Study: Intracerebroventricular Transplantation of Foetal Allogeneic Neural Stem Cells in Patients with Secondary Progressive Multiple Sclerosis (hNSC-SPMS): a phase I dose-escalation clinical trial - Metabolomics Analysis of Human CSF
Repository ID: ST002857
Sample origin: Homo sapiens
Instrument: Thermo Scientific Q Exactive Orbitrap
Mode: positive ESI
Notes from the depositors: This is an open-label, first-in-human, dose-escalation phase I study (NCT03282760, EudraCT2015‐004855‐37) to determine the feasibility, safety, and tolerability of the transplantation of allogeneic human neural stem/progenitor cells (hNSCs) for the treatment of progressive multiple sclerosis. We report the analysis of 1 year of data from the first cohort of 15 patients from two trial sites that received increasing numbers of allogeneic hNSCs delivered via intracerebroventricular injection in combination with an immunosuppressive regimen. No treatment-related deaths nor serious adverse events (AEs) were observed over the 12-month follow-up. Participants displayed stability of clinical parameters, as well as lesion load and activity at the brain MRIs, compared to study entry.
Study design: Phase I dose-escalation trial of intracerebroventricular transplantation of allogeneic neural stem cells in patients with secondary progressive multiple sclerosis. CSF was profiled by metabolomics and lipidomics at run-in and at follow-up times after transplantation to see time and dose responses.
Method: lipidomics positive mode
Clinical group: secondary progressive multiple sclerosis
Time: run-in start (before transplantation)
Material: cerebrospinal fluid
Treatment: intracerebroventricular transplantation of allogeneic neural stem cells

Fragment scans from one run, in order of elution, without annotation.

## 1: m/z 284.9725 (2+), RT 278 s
mz = [53.3752, 59.8766, 60.3656, 65.2717, 71.2551, 73.2514, 77.3325, 112.7561, 120.9665, 186.2451, 225.0425, 228.6767, 261.0290];
I = [35, 36, 39, 37, 37, 39, 43, 52, 51, 44, 100, 51, 70];

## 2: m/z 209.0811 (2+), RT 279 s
mz = [75.0448, 95.0498, 107.0494, 135.0805, 149.0235, 149.0439, 167.0338, 167.0553];
I = [1, 1, 7, 100, 25, 1, 1, 10];

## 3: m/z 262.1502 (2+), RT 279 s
mz = [59.4044, 60.8961, 62.8166, 75.4152, 77.4955, 90.6126, 117.1933, 121.3559, 130.8648, 142.0356, 145.9874, 153.9949, 160.0454, 178.0559, 194.4857];
I = [3, 4, 4, 4, 4, 4, 4, 4, 4, 9, 4, 4, 100, 69, 4];

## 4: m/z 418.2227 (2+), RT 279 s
mz = [52.6203, 57.4957, 59.8426, 61.5717, 76.6551, 117.0550, 127.1240, 127.9146, 135.0806, 146.7331, 161.0955, 188.4931, 191.1066, 209.1180, 239.1807, 249.9245, 327.9081];
I = [7, 7, 7, 7, 7, 19, 8, 8, 51, 8, 10, 9, 100, 62, 8, 8, 9];

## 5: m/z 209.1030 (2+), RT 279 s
mz = [75.0448, 107.0497, 135.0806, 149.0235, 167.0555];
I = [1, 7, 100, 25, 10];

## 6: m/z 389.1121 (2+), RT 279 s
mz = [53.8922, 54.3458, 69.8515, 71.6673, 86.4861, 89.2265, 113.3786, 148.4410, 401.7108];
I = [61, 67, 70, 73, 86, 76, 82, 100, 91];

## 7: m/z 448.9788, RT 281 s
mz = [51.1869, 53.4180, 57.8339, 59.0614, 60.8777, 65.6297, 79.7652, 158.7146, 353.7981];
I = [78, 71, 67, 73, 77, 77, 90, 78, 100];

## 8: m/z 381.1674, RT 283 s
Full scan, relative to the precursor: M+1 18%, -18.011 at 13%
mz = [58.5131, 67.1090, 153.9288, 167.4283, 330.8596, 381.1653];
I = [60, 55, 58, 60, 59, 100];

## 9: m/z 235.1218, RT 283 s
mz = [82.8981, 87.9761, 118.1228, 163.9516, 167.8445];
I = [64, 65, 100, 70, 76];

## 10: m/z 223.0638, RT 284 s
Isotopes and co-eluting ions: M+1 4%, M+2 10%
mz = [72.8857, 75.0690, 91.0107, 223.0633];
I = [17, 21, 17, 100];

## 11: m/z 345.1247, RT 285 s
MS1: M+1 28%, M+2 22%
mz = [66.9671, 73.9947, 206.9286, 261.0303, 285.2978];
I = [7, 6, 8, 100, 8];

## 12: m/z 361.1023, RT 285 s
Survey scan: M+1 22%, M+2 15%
mz = [54.0299, 71.0573, 94.0985, 258.9981, 277.0073, 281.8164];
I = [15, 15, 17, 27, 100, 19];

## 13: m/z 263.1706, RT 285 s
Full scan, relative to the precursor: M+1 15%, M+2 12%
mz = [101.0088, 101.9505, 119.0192, 119.9605, 132.1380, 137.0296, 137.9709, 143.0552, 160.0452, 161.0394, 161.0659, 179.0523, 179.0763, 198.0279, 202.1755, 203.1131, 221.1230];
I = [10, 3, 100, 2, 3, 60, 2, 3, 2, 13, 78, 10, 70, 2, 1, 3, 2];

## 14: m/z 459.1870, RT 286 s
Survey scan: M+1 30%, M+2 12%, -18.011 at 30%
mz = [94.1304, 96.9980, 254.1856, 284.7266, 361.1510, 393.7559, 399.1649, 417.1749];
I = [47, 49, 71, 51, 100, 55, 98, 57];

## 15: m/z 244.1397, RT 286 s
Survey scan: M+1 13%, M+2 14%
mz = [57.8888, 62.9679, 101.0089, 114.0940, 119.0192, 124.0250, 137.0295, 142.0350, 143.0553, 159.8047, 160.0454, 161.0406, 161.0658, 179.0525, 179.0763, 184.0820, 202.0929, 203.1121, 221.1231];
I = [1, 1, 8, 1, 100, 3, 74, 59, 2, 1, 33, 2, 77, 3, 74, 4, 3, 2, 2];

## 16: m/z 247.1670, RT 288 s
mz = [60.9898, 104.9930, 124.0871, 140.0039, 163.0194, 182.0513, 205.9882];
I = [7, 49, 100, 16, 7, 9, 16];

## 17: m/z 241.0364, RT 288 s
mz = [98.9758, 116.9862, 134.9966, 135.0331, 153.0073, 153.0449, 158.0125, 158.0495, 158.9725, 174.9766, 176.0227, 176.9824, 223.0644, 225.0427, 227.0210];
I = [72, 95, 100, 26, 26, 13, 52, 13, 11, 21, 16, 80, 35, 76, 13];

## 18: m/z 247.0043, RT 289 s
mz = [53.9229, 104.9926, 124.0872, 205.9879];
I = [5, 21, 100, 14];

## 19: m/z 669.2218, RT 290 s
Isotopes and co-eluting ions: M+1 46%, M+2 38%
mz = [51.6986, 59.0612, 94.3325, 118.1086, 162.2422, 447.7571];
I = [27, 100, 35, 34, 38, 45];

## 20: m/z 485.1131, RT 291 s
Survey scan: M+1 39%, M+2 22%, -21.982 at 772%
mz = [57.9734, 73.1947, 81.4434, 124.2807, 168.5175, 244.6909, 254.8135, 485.1159];
I = [39, 42, 46, 47, 54, 47, 49, 100];

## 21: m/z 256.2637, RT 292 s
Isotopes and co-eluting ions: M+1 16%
mz = [52.6731, 58.3149, 73.2029, 92.2537, 106.2625, 109.6979, 118.2108, 138.7505, 144.9660, 256.2624];
I = [17, 17, 17, 21, 20, 22, 21, 19, 22, 100];

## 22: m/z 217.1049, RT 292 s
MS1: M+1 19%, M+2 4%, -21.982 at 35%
mz = [60.0961, 71.7440, 74.6197, 99.5006, 101.4265, 142.8957, 169.0253, 186.4169, 217.1051];
I = [12, 12, 14, 13, 14, 13, 15, 16, 100];

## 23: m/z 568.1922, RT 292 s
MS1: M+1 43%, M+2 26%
mz = [51.9376, 158.9050, 170.8223, 233.2427, 271.9377, 449.4666];
I = [65, 82, 86, 77, 87, 100];

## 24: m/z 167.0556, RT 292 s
mz = [108.9301, 149.0236, 167.0555];
I = [11, 58, 100];

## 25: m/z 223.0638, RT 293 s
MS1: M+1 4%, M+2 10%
mz = [51.6292, 78.8581, 94.8402, 96.1621, 105.0977, 116.5587, 130.3667, 205.4844, 223.0633];
I = [9, 10, 11, 11, 12, 11, 11, 11, 100];

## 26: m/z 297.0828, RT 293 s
mz = [91.0579, 150.9532, 225.0417, 256.2636, 266.9998, 281.0517, 283.0310];
I = [29, 11, 14, 12, 27, 40, 100];

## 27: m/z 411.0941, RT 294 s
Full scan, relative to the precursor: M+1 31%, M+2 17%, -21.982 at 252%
mz = [61.1035, 63.1411, 79.0230, 129.8963, 207.7237, 217.7090, 240.0567];
I = [75, 91, 89, 79, 83, 100, 90];

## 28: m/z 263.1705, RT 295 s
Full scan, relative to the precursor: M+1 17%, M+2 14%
mz = [65.0376, 119.0193, 137.0297, 161.0656, 179.0767, 179.1709];
I = [16, 100, 69, 92, 69, 16];

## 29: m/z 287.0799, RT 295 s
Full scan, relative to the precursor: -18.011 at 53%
mz = [78.3575, 140.3288, 190.7879];
I = [91, 100, 88];

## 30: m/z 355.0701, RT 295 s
mz = [73.0476, 91.0580, 148.9889, 197.1676, 285.0089, 355.0714];
I = [19, 100, 10, 9, 49, 20];
